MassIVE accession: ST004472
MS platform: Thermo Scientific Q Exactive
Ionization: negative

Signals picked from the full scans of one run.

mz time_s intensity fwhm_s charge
116.033 708 5.9e5 2 -
208.985 708 1.2e5 6 -
73.029 708 3.7e5 6 -
135.971 708 3.2e5 26 -
292.061 709 2.2e5 8 -
121.972 709 1.5e5 16 -
131.035 709 5.0e5 17 -
115.040 709 4.5e5 26 1
100.030 710 5.0e5 5 -
74.999 710 4.2e5 6 -
134.047 710 3.5e5 3 -
518.101 710 1.8e5 7 1
122.975 710 7.6e5 19 -
89.024 710 6.5e5 8 -
72.993 710 2.7e5 12 -
171.066 710 1.8e5 11 -
182.971 710 1.6e5 21 -
173.056 710 6.4e5 7 1
140.986 710 1.2e5 20 -
127.076 710 1.1e5 12 -
227.067 710 2.5e5 12 -
139.043 710 2.0e5 5 -
137.986 710 1.3e5 18 -
159.029 711 6.8e5 15 1
378.140 711 2.0e5 11 -
327.046 711 1.2e5 6 -
94.980 711 7.0e5 7 -
155.046 711 1.4e5 9 -
127.051 711 1.2e5 6 -
359.140 711 1.1e5 6 -
215.032 712 6.4e5 43 -
366.150 712 4.9e5 20 -
152.995 712 1.2e5 8 -
74.999 712 4.9e5 3 -
167.021 712 1.6e5 8 -
306.040 713 5.5e5 6 -
100.030 714 7.5e5 4 -
72.993 714 2.9e5 37 -
139.043 714 2.2e5 18 -
221.159 714 6.1e5 4 -
92.063 714 3.2e5 4 -
134.047 715 3.5e5 2 -
160.842 715 2.0e5 6 -
162.839 715 1.8e5 5 -
73.020 715 4.4e5 9 -
87.027 715 3.3e5 9 -
153.059 715 1.5e5 9 -
131.044 715 5.3e5 11 -
87.045 715 1.8e5 122 -
248.198 715 1.2e5 13 -
74.999 716 6.1e5 4 -
124.991 716 2.5e5 19 -
253.086 716 1.2e5 9 -
307.093 716 1.1e5 10 -
131.044 717 6.3e5 2 -
244.977 717 3.0e5 15 -
89.024 717 7.0e5 4 -
122.045 717 5.9e5 11 -
73.020 717 4.9e5 2 -
73.029 717 3.6e5 5 -
74.044 717 2.2e5 4 -
259.076 717 1.3e5 31 -
221.156 718 7.3e5 5 -
148.051 718 5.9e5 16 -
94.980 718 6.2e5 4 -
73.020 719 5.2e5 3 -
134.047 719 3.4e5 4 1
73.029 719 3.6e5 2 -
179.038 720 9.0e5 5 -
131.044 720 5.7e5 3 -
223.055 720 9.0e5 3 -
100.030 720 8.1e5 7 -
74.999 720 6.6e5 4 -
307.112 721 2.7e5 11 -
122.045 721 6.3e5 4 -
92.007 721 4.1e5 7 -
134.047 721 3.6e5 1 -
267.079 722 2.2e5 42 -
123.004 722 1.5e5 14 -
73.020 722 4.9e5 3 -
122.975 722 4.2e5 11 -
134.047 723 3.9e5 2 -
74.044 723 2.3e5 5 -
223.152 723 1.2e5 3 -
94.980 723 6.7e5 9 -
156.027 723 1.2e5 17 -
185.159 724 2.4e5 2 -
327.088 724 1.7e5 41 -
225.054 724 3.5e5 41 -
173.082 725 1.4e5 9 -
220.945 725 7.1e5 4 -
87.027 725 4.1e5 3 -
74.003 725 2.3e5 4 -
117.999 725 1.7e5 10 -
167.134 725 1.6e5 16 -
105.003 725 1.4e5 5 -
333.043 725 1.3e5 5 -
134.047 725 4.0e5 5 -
165.019 725 3.2e5 9 1
128.071 725 3.1e5 22 -
73.029 726 3.9e5 10 -
87.009 726 2.3e5 165 -
290.088 726 1.7e5 9 -
74.999 726 7.3e5 6 -
92.007 726 4.0e5 3 -
222.945 726 2.3e5 4 -
247.949 726 1.3e5 14 -
250.076 726 3.1e5 41 -
247.032 727 4.0e5 7 -
76.039 727 2.9e5 20 -
247.946 727 1.5e5 28 -
120.045 727 1.3e5 27 -
350.109 728 4.7e5 15 1
245.223 728 3.1e5 15 -
74.999 728 7.7e5 1 -
117.999 728 1.8e5 9 -
166.995 728 1.2e5 3 -
187.097 728 4.2e5 7 -
217.029 728 2.2e5 39 -
248.196 728 1.5e5 19 -
181.063 728 1.4e5 37 -
221.158 729 7.7e5 28 -
89.024 729 7.3e5 9 -
327.100 729 4.1e5 40 -
134.047 729 3.9e5 5 -
220.951 729 3.6e5 5 -
223.158 730 2.2e5 14 -
243.081 730 2.0e5 26 -
105.003 730 1.6e5 7 -
73.020 730 6.1e5 8 -
143.107 730 2.5e5 111 -
183.993 730 1.1e5 14 -
316.170 731 1.7e5 39 -
92.063 731 4.7e5 9 -
74.044 731 2.6e5 12 -
123.093 731 1.7e5 19 -
122.045 731 7.9e5 11 -
231.081 731 7.1e5 36 -
182.066 731 6.8e5 38 -
135.030 732 4.4e5 25 -
77.015 732 1.8e5 21 -
74.999 732 7.8e5 4 -
184.992 732 5.6e5 2 -
103.022 732 2.6e5 36 -
102.046 732 2.0e5 41 -
73.020 733 6.8e5 3 -
266.086 733 1.3e5 7 -
87.027 733 4.4e5 7 -
242.087 733 2.4e5 32 -
104.062 733 1.5e5 29 -
365.138 733 1.3e5 27 -
74.999 733 8.5e5 2 -
135.048 733 3.0e5 33 -
143.023 733 2.5e5 26 -
105.004 733 1.8e5 8 -
110.045 733 1.6e5 33 -
232.077 733 1.6e5 35 -
152.046 733 1.5e5 15 -
242.052 734 1.4e5 38 -
88.039 734 1.2e5 24 -
148.996 734 1.2e5 4 -
153.059 734 2.0e5 22 -
265.082 734 9.1e5 9 -
73.029 734 4.3e5 11 -
104.034 735 6.9e5 24 -
87.027 735 5.2e5 2 -
76.039 735 3.3e5 10 -
243.090 735 2.4e5 28 -
120.057 735 2.1e5 36 -
122.045 735 8.9e5 15 -
89.024 735 8.0e5 14 -
92.006 735 4.9e5 4 -
218.042 735 4.3e5 40 -
239.077 735 4.1e5 38 -
74.043 735 2.7e5 4 -
309.131 735 1.6e5 26 -
287.090 735 1.1e5 10 -
152.055 736 1.1e5 2 -
74.999 736 8.4e5 4 -
136.007 736 1.1e5 4 -
105.989 736 4.4e5 22 -
165.040 736 3.8e5 29 -
222.057 736 2.3e5 39 -
156.027 736 1.4e5 16 -
116.034 736 1.1e5 5 -
220.948 737 8.2e5 19 -
73.020 737 7.1e5 4 -
244.974 737 4.9e5 25 -
369.153 737 1.3e5 33 -
219.037 737 2.2e5 29 -
87.009 737 2.0e5 10 -
148.051 737 7.5e5 26 -
94.038 737 2.5e5 33 -
169.070 737 1.9e5 35 -
123.004 737 1.6e5 8 -
125.052 737 1.5e5 32 -
219.046 738 3.5e5 40 -
143.023 738 2.0e5 18 -
77.015 738 2.0e5 25 -
113.024 738 1.9e5 41 -
